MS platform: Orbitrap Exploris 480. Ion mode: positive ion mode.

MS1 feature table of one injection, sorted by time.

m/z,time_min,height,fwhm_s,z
482.194,0.64,1.1e4,9,-
485.002,0.64,9.4e3,9,-
460.292,0.64,9.0e3,9,-
457.019,0.64,7.9e3,8,-
451.250,0.65,5.5e4,9,-
459.200,0.65,4.8e4,9,1
453.280,0.65,4.5e4,9,1
467.296,0.65,4.3e4,9,1
477.302,0.65,4.2e4,9,-
468.412,0.65,4.1e4,9,-
491.317,0.65,3.7e4,9,-
473.289,0.65,3.4e4,9,1
461.210,0.65,3.4e4,9,1
459.254,0.65,3.3e4,9,-
479.228,0.65,3.0e4,9,-
465.429,0.65,2.9e4,9,1
489.282,0.65,2.3e4,9,-
456.999,0.65,2.3e4,9,-
471.329,0.65,2.1e4,9,-
489.215,0.65,2.0e4,9,-
451.414,0.65,2.0e4,9,-
467.350,0.65,1.9e4,9,-
476.377,0.65,1.9e4,9,-
484.752,0.65,1.8e4,9,-
466.918,0.65,1.8e4,9,-
450.274,0.65,1.7e4,9,-
472.312,0.65,1.7e4,9,-
471.182,0.65,1.6e4,9,-
473.197,0.65,1.3e4,9,-
450.433,0.65,1.3e4,9,-
481.495,0.65,1.2e4,7,-
475.249,0.65,1.1e4,9,-
471.382,0.65,9.8e3,8,-
455.131,0.65,9.8e3,9,-
470.279,0.65,9.0e3,4,-
466.221,0.66,7.2e4,9,-
451.302,0.66,6.3e4,9,1
475.302,0.66,5.3e4,9,-
469.365,0.66,4.6e4,9,1
459.273,0.66,4.6e4,9,-
